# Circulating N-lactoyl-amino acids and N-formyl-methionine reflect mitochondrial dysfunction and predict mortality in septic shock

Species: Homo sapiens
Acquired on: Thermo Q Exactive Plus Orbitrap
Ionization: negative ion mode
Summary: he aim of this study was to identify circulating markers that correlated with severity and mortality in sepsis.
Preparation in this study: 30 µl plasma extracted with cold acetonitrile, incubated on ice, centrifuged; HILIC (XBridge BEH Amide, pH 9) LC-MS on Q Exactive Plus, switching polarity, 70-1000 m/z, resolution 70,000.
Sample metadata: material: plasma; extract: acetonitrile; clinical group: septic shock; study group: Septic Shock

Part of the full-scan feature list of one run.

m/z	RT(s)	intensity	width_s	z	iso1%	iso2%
162.960	383	7.3e4	8	-	-	-
203.068	383	6.6e4	6	-	-	-
112.999	383	5.6e4	7	-	-	-
279.072	383	5.1e4	5	-	-	-
125.036	383	5.0e4	17	-	-	-
344.958	383	4.8e4	7	-	-	-
352.946	384	1.9e5	8	-	-	-
434.949	384	1.6e5	8	-	-	-
516.952	384	1.2e5	8	-	-	-
182.989	384	1.0e5	11	-	-	-
144.976	384	9.8e4	10	-	-	-
255.048	384	8.7e4	7	-	-	-
277.042	384	7.0e4	7	-	-	-
556.944	384	5.6e4	7	-	-	-
100.986	386	8.3e5	11	-	-	-
233.078	386	3.6e5	9	-	-	-
215.068	386	3.0e5	10	1	9	-
255.060	386	1.7e5	7	-	-	-
389.126	386	1.6e5	10	-	-	-
508.219	386	1.3e5	8	-	-	-
673.231	386	8.9e4	8	-	-	-
310.935	386	8.8e4	6	-	-	-
392.939	386	8.3e4	6	-	-	-
188.939	386	8.2e4	8	-	-	-
474.941	386	7.5e4	7	-	-	-
458.911	386	5.2e4	5	-	-	-
540.913	386	4.7e4	6	-	-	-
416.145	387	3.7e5	8	-	-	-
171.041	387	2.8e5	7	-	-	-
141.074	387	9.6e4	10	-	-	-
435.153	387	9.4e4	9	-	-	-
211.034	387	8.7e4	6	-	-	-
262.955	387	8.7e4	8	-	-	-
285.990	387	7.8e4	11	-	-	-
183.016	387	7.4e4	17	-	-	-
325.114	387	6.6e4	5	-	-	-
220.945	387	6.3e4	7	-	-	-
357.104	387	6.2e4	5	-	-	-
189.052	387	6.1e4	6	-	-	-
146.966	387	6.0e4	6	-	-	-
102.064	387	5.2e4	17	-	-	-
415.142	387	5.1e4	7	-	-	-
264.109	387	5.1e4	6	-	-	-
147.041	388	2.1e5	6	-	-	-
296.038	389	9.9e5	7	-	-	-
116.929	389	5.6e5	12	-	-	-
194.906	389	3.2e5	10	-	-	-
344.006	389	2.7e5	6	-	-	-
322.941	389	1.9e5	4	-	-	-
364.952	389	1.3e5	4	-	-	-
318.020	389	1.0e5	8	-	-	-
306.910	389	8.3e4	10	-	-	-
404.944	389	6.5e4	10	-	-	-
388.913	389	5.9e4	8	-	-	-
117.929	389	5.3e4	16	-	-	-
260.873	391	5.9e5	8	-	-	-
282.948	391	4.9e5	10	-	-	-
240.938	391	2.5e5	10	-	-	-
522.754	391	1.1e5	7	-	-	-
120.946	391	6.0e4	7	-	-	-
98.949	391	5.6e4	17	-	-	-
218.905	392	7.0e5	6	-	-	-
576.757	392	5.1e5	5	-	-	-
254.894	392	4.4e5	5	-	-	-
358.841	392	3.8e5	7	-	-	-
236.884	392	3.4e5	5	-	-	-
411.020	392	3.0e5	6	1	29	-
232.883	392	2.7e5	6	-	-	-
314.877	392	2.7e5	5	-	-	-
120.938	392	2.7e5	7	-	-	-
274.105	392	2.7e5	6	-	-	-
696.707	392	2.6e5	5	-	-	-
478.790	392	2.6e5	6	-	-	-
259.839	392	2.5e5	5	-	-	-
380.823	392	2.5e5	7	-	-	-
112.937	392	2.4e5	11	-	-	-
338.855	392	2.2e5	6	-	-	-
458.803	392	1.7e5	5	-	-	-
136.953	392	1.6e5	7	-	-	-
217.909	392	1.5e5	5	-	-	-
451.117	392	1.5e5	5	-	-	-
198.927	392	1.4e5	5	-	-	-
500.772	392	1.3e5	7	-	-	-
180.942	392	1.3e5	7	-	-	-
472.782	392	1.2e5	5	-	-	-
240.887	392	1.1e5	7	-	-	-
260.966	392	1.1e5	6	-	-	-
218.913	392	1.1e5	5	-	-	-
352.833	392	1.1e5	5	-	-	-
161.948	392	1.0e5	6	-	-	-
202.941	392	9.7e4	8	-	-	-
254.865	392	8.8e4	6	-	-	-
95.953	392	8.3e4	7	-	-	-
433.002	392	7.9e4	8	-	-	-
394.006	392	7.4e4	6	-	-	-
236.078	392	6.8e4	11	-	-	-
119.941	392	6.6e4	6	-	-	-
129.092	392	6.5e4	18	-	-	-
88.004	392	6.2e4	17	-	-	-
480.786	392	5.9e4	5	-	-	-
106.041	392	5.9e4	17	-	-	-
530.969	392	5.3e4	5	-	-	-
360.837	392	4.9e4	5	-	-	-
302.052	392	4.8e4	6	-	-	-
632.205	393	4.2e5	7	1	23	-
434.826	393	1.7e5	5	-	-	-
134.916	393	1.4e5	7	-	-	-
198.919	393	1.4e5	5	-	-	-
126.017	393	9.0e4	19	-	-	-
620.722	393	5.7e4	5	-	-	-
116.983	393	5.0e4	8	-	-	-
128.045	393	4.8e4	16	-	-	-
230.031	394	3.7e5	6	-	-	-
196.885	394	3.5e5	5	-	-	-
91.030	394	1.9e5	27	-	-	-
216.919	394	1.3e5	10	-	-	-
142.051	394	1.2e5	8	-	-	-
256.237	394	4.5e4	16	-	-	-
402.805	395	1.7e5	7	-	-	-
397.079	395	1.5e5	6	-	-	-
93.010	395	1.3e5	22	-	-	-
544.736	395	1.0e5	7	-	-	-
259.094	395	1.0e5	6	-	-	-
484.808	395	8.5e4	7	-	-	-
331.839	395	7.8e4	7	-	-	-
355.089	395	6.9e4	8	-	-	-
358.851	395	6.2e4	6	-	-	-
262.869	395	6.1e4	7	-	-	-
200.987	395	5.9e4	7	-	-	-
130.051	395	5.0e4	5	-	-	-
78.959	397	6.2e5	6	-	-	-
167.021	397	6.0e5	5	-	-	-
194.906	397	3.7e5	4	-	-	-
193.035	397	2.1e5	6	-	-	-
117.016	397	1.8e5	7	-	-	-
149.009	397	1.6e5	7	-	-	-
210.972	397	5.3e4	5	-	-	-
289.068	398	9.3e5	4	-	-	-
166.014	398	5.0e5	12	1	8	-
274.057	398	3.5e5	5	-	-	-
122.025	398	3.3e5	41	-	-	-
190.036	398	2.9e5	7	-	-	-
135.027	398	2.2e5	5	-	-	-
139.040	398	1.9e5	5	-	-	-
115.004	398	1.7e5	6	-	-	-
178.973	398	1.6e5	6	-	-	-
248.024	398	1.1e5	4	-	-	-
157.123	398	8.3e4	19	-	-	-
201.052	398	7.8e4	6	-	-	-
316.116	398	6.7e4	5	-	-	-
426.996	400	4.2e5	5	-	-	-
935.193	400	3.1e5	7	-	-	-
233.078	401	7.9e5	8	-	-	-
913.212	401	7.7e5	5	1	32	-
143.082	401	7.3e5	6	-	-	-
145.540	401	7.2e5	6	-	-	-
215.067	401	6.8e5	8	-	-	-
329.232	401	3.2e5	8	-	-	-
236.023	401	3.0e5	8	-	-	-
132.030	401	2.7e5	11	-	-	-
201.088	401	2.3e5	8	-	-	-
123.545	401	2.3e5	7	-	-	-
101.048	401	2.0e5	7	-	-	-
291.923	401	1.9e5	9	-	-	-
203.068	401	1.8e5	13	-	-	-
100.041	401	1.8e5	7	-	-	-
348.999	401	1.8e5	10	-	-	-
115.076	401	1.3e5	286	-	-	-
187.072	402	9.9e5	7	-	-	-
159.114	402	8.2e5	7	-	-	-
203.104	402	6.3e5	7	-	-	-
989.105	402	6.3e5	5	1	53	-
292.101	402	5.8e5	7	-	-	-
697.016	402	5.4e5	5	-	-	-
165.510	402	5.3e5	5	-	-	-
284.033	402	5.2e5	5	-	-	-
337.021	402	4.4e5	6	-	-	-
369.060	402	4.1e5	6	-	-	-
77.298	402	4.1e5	6	-	-	-
114.056	402	4.1e5	7	-	-	-
157.098	402	3.9e5	7	-	-	-
366.986	402	3.9e5	10	-	-	-
244.001	402	3.7e5	7	-	-	-
73.232	402	3.6e5	5	-	-	-
86.025	402	3.5e5	7	-	-	-
342.000	402	3.0e5	9	-	-	-
174.041	402	2.4e5	8	-	-	-
292.253	402	2.2e5	6	-	-	-
73.023	402	2.2e5	7	-	-	-
625.113	402	2.1e5	6	-	-	-
73.231	402	2.1e5	6	-	-	-
189.088	402	1.8e5	8	-	-	-
88.040	402	1.8e5	25	-	-	-
173.057	402	1.7e5	7	-	-	-
505.541	402	1.6e5	6	-	-	-
135.045	402	1.3e5	10	-	-	-
149.046	402	1.1e5	12	-	-	-
112.040	402	1.1e5	59	-	-	-
171.077	402	9.8e4	9	-	-	-
505.040	404	8.8e5	6	-	-	-
